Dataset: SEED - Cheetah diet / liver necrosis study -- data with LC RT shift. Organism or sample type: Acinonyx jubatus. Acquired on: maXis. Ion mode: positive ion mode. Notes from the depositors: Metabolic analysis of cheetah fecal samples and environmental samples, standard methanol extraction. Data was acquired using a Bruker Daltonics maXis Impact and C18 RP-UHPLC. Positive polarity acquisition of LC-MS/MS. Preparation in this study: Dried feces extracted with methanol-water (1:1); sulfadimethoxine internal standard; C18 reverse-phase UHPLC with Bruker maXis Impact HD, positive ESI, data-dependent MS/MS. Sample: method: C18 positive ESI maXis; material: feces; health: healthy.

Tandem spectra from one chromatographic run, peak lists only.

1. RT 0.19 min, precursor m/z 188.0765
# mass/charge;Intensity
68.9806;143
84.0504;31
84.0801;281
84.9590;1000
85.0859;38
86.9921;113
102.9710;93
105.0013;88
105.9630;89
114.0878;41
117.0374;52
123.0138;40
125.9847;35
127.0227;32
129.0431;30
130.0872;86
144.1425;39
168.1335;31

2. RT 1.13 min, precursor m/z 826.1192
# mass/charge;Intensity
188.0703;308
189.0729;75
205.0972;126
206.0990;33
622.0307;1000
623.0292;176

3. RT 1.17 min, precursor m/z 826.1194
# mass/charge;Intensity
159.0900;32
188.0704;310
189.0721;38
205.0971;98
206.0979;37
622.0292;1000
623.0336;144
624.0276;31

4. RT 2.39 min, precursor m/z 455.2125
# mass/charge;Intensity
116.0696;64
155.1165;36
166.0887;32
195.0762;512
196.0792;85
223.0713;1000
224.0737;161
294.1440;122
322.1384;75

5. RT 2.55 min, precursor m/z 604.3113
# mass/charge;Intensity
86.0949;54
97.0286;46
110.0705;608
138.0643;75
187.1436;59
189.0658;39
203.1375;98
221.1006;37
228.1146;311
229.1534;134
230.0818;37
237.1240;53
245.0760;40
265.1181;99
273.1354;720
274.1347;84
301.1304;1000
302.1326;281
308.1248;39
340.1425;275
341.1396;47
363.0702;46
366.1557;151
367.1605;56
374.1311;48
384.1692;81
402.1792;226
403.1783;50
515.2678;99
586.3091;78
587.3024;74
604.3137;258

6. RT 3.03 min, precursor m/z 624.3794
# mass/charge;Intensity
203.1019;60
300.1551;117
393.9705;31
397.2081;181
398.2115;37
477.9883;54
540.0062;110
558.0146;31
622.0292;1000

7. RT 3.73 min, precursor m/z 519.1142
# mass/charge;Intensity
86.0957;248
120.0806;43
166.0852;39
199.1799;347
200.1830;60
227.1757;227
231.1093;33
271.0597;1000
272.0637;199
273.0703;35
277.1191;98
295.1653;51

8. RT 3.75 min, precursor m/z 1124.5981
# mass/charge;Intensity
173.0942;48
215.1393;789
217.0796;50
343.1731;49
370.1346;50
388.1433;62
425.2769;683
426.2796;147
455.3497;67
469.2047;67
472.2225;51
487.2187;98
524.3474;76
529.2568;50
556.2562;52
566.2297;72
584.2419;120
585.2372;58
601.2626;115
638.3802;56
656.3101;50
665.2926;101
666.2766;194
667.2834;74
672.3270;70
682.3093;67
683.3042;505
684.3089;197
700.3269;919
701.3274;393
893.4312;94
894.4453;66
910.4643;396
911.4743;163
912.4595;68
1124.5961;1000

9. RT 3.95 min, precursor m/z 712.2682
# mass/charge;Intensity
409.2347;28
532.2094;23
534.2501;63
550.2151;501
551.2172;151
552.2197;47
553.2191;17
568.2258;81
569.2283;20
696.3026;18
712.2679;1000

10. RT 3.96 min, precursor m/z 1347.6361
# mass/charge;Intensity
333.2213;30
351.2328;86
462.2658;30
476.2460;483
477.2527;133
478.2532;94
494.2568;519
495.2617;145
496.2609;38
512.2676;1000
513.2705;264
514.2728;137
1023.5269;158
1024.5380;78
1025.5377;55

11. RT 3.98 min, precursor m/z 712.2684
# mass/charge;Intensity
148.0032;35
159.0910;50
173.1286;54
201.1229;63
229.1162;33
281.0991;24
302.1453;40
313.1188;41
338.1076;30
409.2310;36
516.2467;30
520.2210;25
521.2386;25
532.2034;42
534.2524;111
535.2555;68
550.2169;487
551.2138;71
552.2107;24
568.2232;66
569.2293;24
712.2679;1000

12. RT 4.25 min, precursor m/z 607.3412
# mass/charge;Intensity
126.0231;11
128.0715;6
184.1311;11
197.1342;9
208.0624;12
249.1685;6
250.1776;11
293.1954;6
418.3118;6
464.3156;41
465.3178;8
482.3268;190
483.3302;68
484.3345;15
532.1860;10
550.1915;6
570.2363;8
589.3334;50
590.3325;19
591.3297;11
605.2707;6
607.3422;1000

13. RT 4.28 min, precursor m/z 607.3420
# mass/charge;Intensity
81.0704;20
126.0213;19
136.0790;21
147.0799;15
250.1786;22
315.1293;16
331.1031;27
464.3196;62
465.1612;14
482.3248;208
483.3284;45
552.2292;15
569.2313;14
589.3322;72
590.3271;36
591.3245;17
604.3333;14
607.3408;1000

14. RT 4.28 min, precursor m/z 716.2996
# mass/charge;Intensity
148.0044;52
215.1404;64
333.2135;56
351.2261;60
478.2572;88
484.2401;71
496.2733;57
502.2708;79
517.2986;57
520.2695;88
532.1779;86
533.1858;184
534.1725;91
536.2366;182
538.2623;87
550.1921;129
551.1458;56
551.1921;257
552.1806;90
553.2387;52
554.2502;276
555.2473;128
696.2706;66
713.1964;56
713.2640;121
713.3257;55
714.2853;272
716.2982;1000

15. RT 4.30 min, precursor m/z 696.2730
# mass/charge;Intensity
148.0025;15
500.2429;12
516.2123;14
518.2565;52
519.2552;15
534.2204;214
535.2239;64
536.2203;19
576.2281;13
680.3038;18
681.3050;7
696.2735;1000

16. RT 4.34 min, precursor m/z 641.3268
# mass/charge;Intensity
86.0943;7
93.0679;6
126.0214;14
148.0627;10
172.1103;13
183.1168;6
197.1303;11
208.0632;9
215.1444;16
263.1420;6
283.1584;11
284.1626;20
293.1892;11
381.2829;12
399.2866;11
445.2982;11
463.2972;9
498.3033;20
499.3040;15
516.2448;7
516.3112;201
517.3165;47
518.3195;13
623.3087;46
624.3215;16
625.3134;8
639.3957;7
641.3260;1000

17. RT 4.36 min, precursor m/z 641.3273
# mass/charge;Intensity
218.1163;44
427.2749;36
498.2976;41
516.3125;241
517.3147;89
623.3243;60
641.3273;1000

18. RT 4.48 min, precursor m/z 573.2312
# mass/charge;Intensity
126.0242;40
148.0018;53
159.1133;47
197.1320;42
229.1549;147
252.1881;45
253.1940;43
267.1807;47
319.2379;35
337.2520;53
462.2696;65
500.2896;61
501.2875;35
514.1918;164
515.1970;85
516.1874;568
517.1904;236
518.2000;164
518.2996;51
519.2948;36
532.2043;1000
533.2031;190
534.2019;421
535.2051;212
536.2048;104
550.2111;544
551.2172;166
552.2090;321
553.2086;98
554.2453;268
555.2519;59
556.2509;47
568.2248;110
569.2284;39
570.2222;352
571.2212;129

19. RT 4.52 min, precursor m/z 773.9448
# mass/charge;Intensity
126.0207;43
227.1423;37
319.2425;60
337.2531;251
338.2560;61
462.2672;1000
463.2715;291
464.2685;92
480.2779;260
481.2814;80
498.2883;121
499.2917;39
516.2973;43

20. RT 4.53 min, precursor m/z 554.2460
# mass/charge;Intensity
148.0041;6
500.2158;20
518.2265;33
519.2285;10
536.2353;113
537.2411;38
538.2358;14
554.2458;1000

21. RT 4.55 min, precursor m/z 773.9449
# mass/charge;Intensity
126.0227;47
208.0618;38
255.1333;43
319.2419;57
337.2545;286
338.2567;54
462.2674;1000
463.2734;285
464.2700;90
480.2835;186
481.2782;48
498.2860;49
499.2882;48
516.3031;32
554.2490;101
555.2498;48
560.2623;35

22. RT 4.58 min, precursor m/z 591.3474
# mass/charge;Intensity
126.0209;9
164.1419;7
175.1530;8
208.0642;9
217.1596;14
250.1787;7
342.1662;6
420.3245;8
465.3505;14
466.3344;167
467.3389;81
468.3439;8
534.2018;6
545.3509;7
591.3472;1000

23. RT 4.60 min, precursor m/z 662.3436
# mass/charge;Intensity
126.0214;86
208.0628;62
227.1781;35
241.1954;36
319.2419;43
337.2529;210
338.2534;48
462.2670;1000
463.2707;313
464.2705;75
480.2774;190
481.2800;62

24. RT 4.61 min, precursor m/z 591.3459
# mass/charge;Intensity
95.0824;23
126.0207;35
151.1491;23
160.0441;27
395.2970;24
439.6651;23
466.3318;213
467.3313;87
512.3687;29
554.2693;39
571.2066;32
572.2231;27
572.7371;31
591.3472;1000

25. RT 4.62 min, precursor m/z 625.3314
# mass/charge;Intensity
393.9698;40
475.9944;31
477.9881;51
500.3172;167
501.3196;76
540.0056;130
558.0232;35
622.0295;1000
623.0311;240
625.3307;918

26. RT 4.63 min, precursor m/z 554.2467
# mass/charge;Intensity
148.0011;18
266.1043;22
270.1100;20
356.1530;18
395.2547;27
455.3105;20
484.2469;27
500.2095;19
518.2313;53
520.1948;22
536.2334;111
537.2393;41
552.2335;18
554.2445;1000

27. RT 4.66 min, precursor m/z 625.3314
# mass/charge;Intensity
365.2826;43
393.2786;98
393.9732;38
411.2888;89
429.3001;124
430.3027;51
447.3096;55
455.9875;31
477.9887;60
540.0068;166
558.0163;38
622.0286;1000
623.0325;272

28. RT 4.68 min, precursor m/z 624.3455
# mass/charge;Intensity
393.2786;56
411.2891;49
429.3000;65
477.9883;33
540.0055;122
558.0163;45
622.0290;1000

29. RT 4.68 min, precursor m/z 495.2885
# mass/charge;Intensity
126.0214;32
136.0749;23
157.1016;40
199.1440;37
209.1336;32
227.1424;28
337.2513;54
451.3039;42
462.2709;33
477.2799;121
478.2775;65
479.2843;25
495.2904;1000

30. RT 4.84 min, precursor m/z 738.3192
# mass/charge;Intensity
148.0017;14
417.2782;6
542.2917;50
543.2988;13
558.2563;31
559.2432;5
559.2820;6
560.3035;89
561.3080;33
562.2946;12
564.2747;14
576.2697;146
577.2723;51
578.2744;21
579.2680;7
583.2512;5
619.2856;5
620.2734;5
722.3528;35
723.3578;10
736.3056;8
738.3193;1000

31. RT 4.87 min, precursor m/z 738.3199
# mass/charge;Intensity
159.1180;19
169.0953;23
417.2786;25
542.2894;47
543.2886;36
544.2817;19
558.2603;30
560.3029;100
561.3118;33
576.2673;227
577.2681;54
723.3570;27
738.3187;1000

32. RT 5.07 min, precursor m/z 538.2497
# mass/charge;Intensity
143.0851;35
162.1092;29
166.0814;32
168.0858;25
173.1302;29
337.2523;39
377.2867;34
502.2318;128
518.2964;25
520.2438;207
521.2507;45
535.3358;27
538.2507;1000

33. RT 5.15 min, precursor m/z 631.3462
# mass/charge;Intensity
169.0513;17
257.2211;11
299.1395;25
456.3175;12
469.2910;15
629.4051;11
631.3458;1000

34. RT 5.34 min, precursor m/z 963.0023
# mass/charge;Intensity
129.0534;162
191.1792;82
219.1738;87
331.1040;115
423.3607;105
424.3588;98
441.3703;83
489.1314;91
493.1089;69
507.0779;79
507.1329;1000
508.1393;250
660.2766;84

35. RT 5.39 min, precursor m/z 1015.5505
# mass/charge;Intensity
109.1059;67
141.0154;87
159.0282;102
177.1602;56
193.1578;70
203.1808;192
205.1628;53
217.1957;109
219.1731;68
227.1792;68
229.1974;64
231.1373;63
243.0811;52
243.2151;60
305.0931;62
365.3148;73
405.3547;173
406.3585;76
423.3637;1000
424.3220;50
424.3672;317
425.3693;89
441.3824;103
442.3815;51
493.3611;56
581.3820;123
582.3729;55
583.4002;61
599.3957;166
690.3371;65
957.4899;67
958.4987;62
999.4764;53

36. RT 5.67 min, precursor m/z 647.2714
# mass/charge;Intensity
115.0402;44
190.0844;65
205.0981;53
255.1171;60
271.1090;32
271.1406;49
285.1225;56
286.1339;63
299.1003;37
299.1391;1000
300.1389;182
301.1181;88
313.1525;37
327.1340;72
329.1461;39
331.1288;43
413.1681;36
441.1635;108
443.1777;116
444.1901;51
515.2231;35
647.2720;417

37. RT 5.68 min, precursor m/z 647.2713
# mass/charge;Intensity
115.0377;36
190.0864;49
205.0981;63
243.1103;31
255.1133;72
271.1435;38
273.1230;44
285.1198;34
286.1324;77
299.1049;86
299.1388;1000
300.1418;248
301.1176;98
326.1312;40
327.1327;115
329.1538;31
331.1266;42
383.1578;34
413.1803;46
441.1674;110
442.1743;36
443.1786;98
444.1792;61
445.1901;31
455.2106;34
485.2372;33
647.2735;463

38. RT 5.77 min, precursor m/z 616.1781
# mass/charge;Intensity
120.0793;23
123.9929;23
229.1959;29
425.3099;25
455.9844;46
475.9953;25
477.9932;78
498.1523;44
532.2393;59
540.0071;78
550.2463;67
551.2372;33
555.1758;33
557.1632;226
558.0160;23
558.1685;154
568.2596;208
569.2606;39
570.2622;29
571.2661;24
614.1768;77
616.1782;1000

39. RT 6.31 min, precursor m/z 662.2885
# mass/charge;Intensity
163.0811;34
190.0860;42
205.0990;32
207.1147;41
255.1116;81
256.1157;50
271.1065;59
299.1407;31
300.1454;38
301.1514;40
313.1540;1000
314.1579;218
315.1343;90
329.1496;73
331.1291;35
340.1454;34
341.1495;106
407.1578;33
427.1828;50
455.1806;153
457.1949;178
458.1983;43
529.2395;42
662.2833;90

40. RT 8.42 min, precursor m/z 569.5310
# mass/charge;Intensity
131.0868;50
184.8869;71
209.0809;49
251.1301;44
253.1109;65
318.2518;52
551.5264;92
552.5250;88
569.5327;1000
